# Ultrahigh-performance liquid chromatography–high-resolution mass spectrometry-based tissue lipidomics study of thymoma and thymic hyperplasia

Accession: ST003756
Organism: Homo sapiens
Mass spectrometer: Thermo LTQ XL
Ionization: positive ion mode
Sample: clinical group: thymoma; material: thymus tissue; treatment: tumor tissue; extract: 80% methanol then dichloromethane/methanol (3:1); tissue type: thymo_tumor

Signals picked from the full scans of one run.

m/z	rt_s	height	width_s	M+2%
742.577	450	2.1e6	20	6
102.127	453	2.4e5	17	-
788.544	455	5.0e5	23	-
121.122	455	2.1e5	10	-
429.405	455	1.4e5	16	-
718.576	456	3.8e5	24	-
772.587	460	2.3e6	24	6
834.603	463	1.1e7	24	-
810.603	464	7.5e6	53	11
820.621	464	2.5e5	28	-
724.530	465	1.4e7	23	11
663.455	468	7.6e5	18	6
680.482	469	6.1e6	20	9
708.514	469	1.1e6	20	-
768.556	470	1.8e5	20	9
750.546	471	6.4e6	23	9
744.592	471	1.4e6	19	-
906.607	471	4.1e5	12	-
836.613	472	2.6e6	24	-
780.590	475	2.3e5	30	-
384.348	476	1.0e6	75	-
745.595	476	5.7e5	18	-
837.619	476	5.5e5	18	-
770.606	477	6.8e5	14	-
709.516	478	3.7e5	18	-
385.351	479	2.2e5	55	-
538.520	482	5.7e6	9	5
520.509	482	3.1e5	8	4
776.559	485	4.4e5	12	7
734.599	486	2.8e5	16	9
734.541	486	2.3e5	15	12
734.608	486	2.2e5	13	11
838.558	487	1.5e5	19	14
734.573	488	4.3e7	17	11
815.562	489	4.1e5	14	-
731.610	490	6.1e6	23	-
798.600	490	2.0e5	12	11
700.529	491	2.6e5	14	-
814.560	492	1.0e6	15	-
760.526	492	1.3e5	11	-
760.649	493	1.6e5	24	-
760.533	493	1.6e5	15	-
760.611	494	4.0e5	8	13
760.558	494	3.7e5	10	14
761.615	494	1.9e5	29	-
760.619	495	4.0e5	4	13
760.553	495	2.8e5	8	18
761.551	495	1.4e5	11	-
760.588	497	6.1e7	33	12
792.555	499	1.6e6	23	8
761.561	499	1.5e5	22	-
810.603	502	3.5e7	27	-
770.605	504	1.7e5	27	-
837.620	505	1.1e6	25	-
760.556	506	2.8e5	17	-
810.566	506	1.9e5	7	-
760.566	508	3.3e5	15	-
810.639	508	2.5e5	12	-
760.634	508	2.1e5	6	-
761.624	508	1.7e5	18	-
760.622	513	3.1e5	16	-
836.618	515	2.4e6	24	-
838.621	515	1.9e5	28	-
810.568	517	2.0e5	8	18
760.627	517	1.9e5	5	-
810.650	517	1.3e5	30	25
794.606	518	4.5e5	12	-
537.535	518	2.8e5	11	5
783.638	518	2.0e5	21	-
727.548	521	1.4e5	25	-
786.555	524	1.4e5	29	25
726.545	525	4.0e5	25	-
786.604	527	5.5e7	33	13
786.628	528	4.1e5	32	11
786.639	528	3.3e5	25	13
786.564	529	2.6e5	25	16
786.660	531	1.6e5	6	15
786.534	531	1.4e5	23	-
738.545	532	8.4e5	22	8
840.575	533	3.7e5	28	12
809.652	534	1.8e5	37	-
658.541	535	1.3e5	12	-
786.574	539	3.2e5	23	-
786.546	539	1.3e5	21	17
718.541	541	1.1e6	25	5
768.557	542	1.1e7	24	11
795.572	542	2.4e5	23	4
794.569	545	5.4e5	22	-
733.623	547	3.5e5	20	-
102.127	549	2.2e5	23	-
797.623	549	1.9e5	24	-
121.122	553	2.5e5	116	-
796.621	554	4.8e5	22	-
820.620	554	2.2e5	34	-
718.577	555	4.0e6	26	7
786.573	555	1.3e5	14	-
684.204	558	6.0e5	12	23
776.562	560	3.7e6	28	7
836.617	560	1.2e6	26	3
748.587	561	9.5e5	27	-
744.592	563	2.4e6	28	6
794.608	563	1.8e6	28	-
812.619	566	2.1e7	30	14
753.564	566	1.3e6	27	2
744.558	569	3.0e6	27	7
790.562	572	5.6e6	34	9
774.604	574	2.3e6	30	6
121.122	576	2.4e5	29	-
720.592	580	3.8e6	30	6
812.651	580	1.3e5	20	-
816.573	581	1.7e5	47	-
634.541	585	5.6e5	26	-
747.612	589	3.2e6	33	-
822.636	591	2.0e5	32	12
660.557	592	4.6e5	26	5
746.608	594	7.0e6	32	-
796.624	594	3.0e6	29	-
770.606	594	2.7e5	33	-
773.625	595	1.8e5	49	-
798.628	597	2.3e5	26	-
102.127	598	3.1e5	56	-
772.623	602	5.2e5	50	-
794.572	603	5.7e5	14	5
800.616	603	2.2e5	42	11
121.122	607	2.3e5	17	-
770.572	608	2.2e6	27	6
838.635	612	4.9e6	30	11
752.562	613	1.4e7	29	13
702.546	616	3.3e6	28	7
778.576	616	1.3e6	28	6
102.127	617	2.5e5	9	-
610.542	622	1.3e6	24	5
121.122	622	2.3e5	8	-
102.127	625	2.9e5	9	-
636.558	631	1.3e6	15	4
102.127	631	3.0e5	5	-
121.122	631	2.3e5	18	-
429.405	636	4.9e5	32	-
102.127	636	3.3e5	15	-
566.551	640	5.6e5	12	4
728.561	642	9.1e5	41	5
762.604	645	9.0e6	29	11
759.641	649	1.9e6	29	6
102.127	652	2.7e5	12	-
788.592	653	2.2e5	33	12
788.649	653	2.0e5	33	-
788.583	653	1.4e5	26	19
796.585	655	9.3e5	26	8
788.619	657	3.1e7	35	13
811.671	659	7.3e6	34	12
785.657	664	1.2e6	33	6
121.122	669	2.3e5	28	-
102.127	672	3.0e5	16	-
480.514	674	7.1e5	40	-
814.634	675	3.6e6	38	10
778.577	677	2.8e5	28	6
102.127	683	3.6e5	13	-
102.127	686	3.5e5	4	-
754.576	687	5.0e5	29	-
121.122	687	2.2e5	5	-
481.517	690	2.1e5	33	-
566.570	691	1.3e5	15	-
565.567	694	4.6e5	30	-
102.127	697	3.9e5	16	-
121.122	705	2.4e5	14	-
746.573	706	3.7e6	31	9
686.573	707	4.8e5	25	4
102.127	711	4.1e5	8	-
662.573	711	1.7e5	26	5
102.127	715	4.3e5	5	-
772.587	724	2.1e5	17	5
102.127	726	4.6e5	13	-
799.671	728	4.2e5	63	-
121.122	730	2.2e5	11	-
102.127	733	4.8e5	16	-
758.223	735	2.2e5	25	31
780.594	738	1.5e6	34	7
844.607	738	1.6e5	41	-
121.122	740	2.3e5	4	-
773.654	744	1.3e5	32	7
102.127	751	4.8e5	10	-
818.592	751	2.0e5	42	-
102.127	756	4.7e5	10	-
102.127	767	4.2e5	6	-
690.605	770	7.2e5	35	7
102.127	770	4.8e5	9	-
121.122	770	2.4e5	14	-
667.528	770	1.6e5	31	-
662.574	771	3.3e6	31	10
683.502	771	1.3e5	20	7
688.588	773	2.1e5	17	-
748.624	774	5.0e5	37	-
612.558	774	5.0e5	33	-
494.530	775	1.4e5	15	-
774.638	776	1.3e5	33	9
102.127	778	4.5e5	7	-
102.127	781	5.0e5	5	-
121.122	782	2.2e5	14	-
102.127	783	5.0e5	7	-
102.127	785	4.8e5	4	-
121.122	789	2.3e5	11	-
102.127	790	4.9e5	4	-
730.577	798	1.1e6	36	-
102.127	798	5.0e5	9	-
102.127	803	5.3e5	7	-
102.127	805	5.0e5	4	-
102.128	810	5.4e5	4	-
430.409	810	3.9e5	118	-
102.127	812	5.4e5	14	-
121.122	813	2.2e5	5	-
666.604	814	2.1e5	13	-
638.574	815	9.4e5	29	4
121.122	821	2.1e5	3	-
102.127	830	3.7e5	8	-
121.122	831	2.7e5	17	-
647.460	837	5.7e5	18	6
813.689	839	2.0e7	33	15
121.122	840	3.3e5	11	-
835.665	840	1.3e5	29	-
790.634	841	1.5e5	18	-
816.649	842	6.5e5	21	10
787.673	844	5.4e6	22	12
620.599	844	3.1e5	16	-
664.589	846	1.0e6	18	5
839.700	847	2.4e5	16	10
646.615	848	1.5e6	22	6
102.127	849	4.1e5	5	-
121.122	850	3.6e5	4	-
654.567	850	1.5e5	16	-
102.128	853	4.3e5	4	-
810.684	855	3.2e5	12	-
680.584	856	4.4e5	12	4
508.546	860	2.6e6	17	-
774.603	860	2.6e5	11	8
690.605	863	6.6e5	12	4
102.127	864	5.1e5	5	-
816.704	864	2.6e5	11	3
827.702	867	5.1e5	19	7
791.565	867	2.4e5	59	-
846.624	873	4.6e5	13	8
634.614	873	2.2e5	14	5
801.688	874	1.8e6	13	7
878.703	875	6.0e5	9	8
406.330	877	2.4e5	40	-
640.589	879	1.0e6	10	4
121.122	879	5.5e5	10	-
102.127	879	5.3e5	6	-
852.685	879	1.6e5	10	6
522.561	880	2.2e5	10	3
102.127	880	5.5e5	4	-
632.636	881	3.2e5	9	4
666.604	881	2.6e5	9	-
606.619	883	3.0e5	8	4
132.102	885	1.5e5	263	-
121.122	887	5.6e5	7	-
693.688	888	5.2e5	10	5
670.611	888	1.7e5	9	8
630.619	888	1.7e5	9	-
648.631	889	5.6e6	12	10
841.717	890	4.7e5	9	8
622.614	892	4.3e5	9	4
815.703	893	8.2e6	12	14
682.600	894	1.3e6	10	5
102.127	895	6.0e5	11	-
708.615	895	4.2e5	10	-
710.630	895	3.9e5	10	6
121.122	897	6.3e5	15	-
102.127	897	5.3e5	6	-
118.086	898	1.3e5	240	-
482.953	900	1.3e5	8	-
536.577	902	1.3e6	10	4
102.127	903	7.0e5	13	-
121.122	910	5.5e5	4	-
103.111	914	1.3e5	72	-
121.122	915	5.7e5	10	-
102.127	916	7.0e5	4	-
634.651	918	2.7e5	9	4
121.122	919	6.5e5	9	-
684.615	919	2.0e5	10	6
710.632	920	8.7e5	10	9
738.662	920	4.8e5	9	5
102.127	922	7.4e5	8	-
736.647	922	3.4e5	10	-
177.034	923	1.4e5	147	-
650.646	924	3.5e5	9	5
102.127	925	7.4e5	5	-
762.661	927	1.6e5	13	-
102.127	928	7.6e5	5	-
121.122	929	6.1e5	4	-
102.127	931	7.3e5	3	-
121.122	931	6.7e5	5	-
103.111	931	1.4e5	8	-
102.127	936	7.9e5	10	-
890.781	936	1.3e5	20	-
118.086	939	1.4e5	47	-
132.102	939	1.3e5	71	-
102.127	940	8.3e5	5	-
712.646	944	1.5e5	9	-
102.127	945	7.7e5	4	-
738.663	945	5.4e5	10	9
892.797	945	1.3e5	15	-
102.127	946	7.3e5	4	-
792.708	946	3.0e5	9	6
764.679	947	7.7e5	12	26
103.111	947	1.6e5	19	-
102.127	948	7.8e5	3	-
121.122	948	7.4e5	18	-
818.723	949	1.4e5	10	9
790.694	950	4.4e5	11	2
816.709	950	4.0e5	11	3
102.127	951	8.0e5	6	-
121.122	954	7.5e5	8	-
103.111	954	1.6e5	14	-
842.724	955	2.2e5	17	-
908.750	957	1.6e5	10	17
880.721	958	6.6e5	10	11
894.757	959	4.7e5	23	-
102.127	962	8.0e5	11	-
868.741	963	2.7e5	18	-
102.127	966	7.7e5	18	-
766.695	968	1.1e6	9	5
121.122	968	9.0e5	19	-
792.710	970	1.9e6	10	17
818.726	971	2.7e6	10	23
844.742	972	3.0e6	11	27
870.758	975	4.2e6	14	-
899.789	975	3.3e5	12	-
896.773	976	4.2e6	16	-
924.801	976	5.6e5	14	-
920.772	977	9.2e5	9	-
946.786	978	2.6e5	8	-
118.086	978	1.4e5	71	-
806.724	980	1.6e5	12	7
832.739	981	1.7e5	9	7
858.755	983	2.2e5	8	-
922.788	984	1.3e6	9	-
794.726	987	2.1e6	10	9
768.707	988	1.3e5	11	14
820.742	989	6.1e6	11	17
846.758	990	9.8e6	11	22
872.773	992	2.0e7	10	22
898.788	993	1.1e7	11	-
103.111	993	2.0e5	20	-
100.090	993	1.9e5	11	-
121.122	993	1.1e6	5	-
877.724	994	1.5e5	13	15
102.127	995	6.3e5	4	-
927.820	995	3.5e5	14	-
948.801	995	1.9e5	21	-
102.091	996	1.4e5	160	-
102.127	999	7.2e5	5	-
860.773	1000	9.8e5	7	7
834.757	1000	6.6e5	8	7
886.787	1000	3.9e5	6	19
808.740	1000	3.0e5	10	8
950.817	1000	3.0e5	7	-
924.803	1001	1.9e6	10	-
102.127	1002	7.0e5	5	-
100.314	1005	2.0e5	4	-
848.774	1007	1.4e7	12	19
822.758	1007	5.0e6	11	12
100.091	1007	8.2e5	11	-
100.202	1007	5.2e5	11	-
874.790	1008	3.3e7	10	21
796.740	1008	1.8e5	11	11
875.820	1008	1.3e5	9	-
900.804	1009	1.4e7	11	-
100.091	1009	8.1e5	10	-
100.314	1009	2.4e5	8	-
121.122	1010	1.2e6	4	-
879.740	1010	1.7e5	14	-
102.127	1013	6.7e5	13	-
926.818	1014	1.1e6	12	-
121.122	1015	1.1e6	4	-
862.789	1016	9.7e5	8	9
836.773	1016	5.5e5	8	8
888.803	1017	6.4e5	7	13
952.832	1017	1.8e5	9	-
121.122	1020	1.2e6	4	-
102.127	1023	7.3e5	11	-
100.315	1023	6.2e5	8	-
876.805	1024	2.3e7	11	21
100.426	1024	3.9e5	10	-
100.538	1024	2.0e5	10	-
902.820	1025	1.1e7	11	34
850.790	1025	6.2e6	10	16
928.833	1025	6.0e5	13	3
881.756	1025	1.6e5	14	-
121.122	1026	1.2e6	3	-
930.848	1026	5.8e5	14	-
824.772	1027	1.8e5	11	12
121.122	1030	1.2e6	4	-
102.127	1031	7.9e5	10	-
103.111	1031	2.4e5	20	-
890.818	1032	3.2e5	8	11
102.127	1033	7.9e5	4	-
864.803	1033	1.9e5	10	13
102.127	1036	8.1e5	4	-
102.127	1037	8.5e5	9	-
103.111	1039	2.5e5	7	-
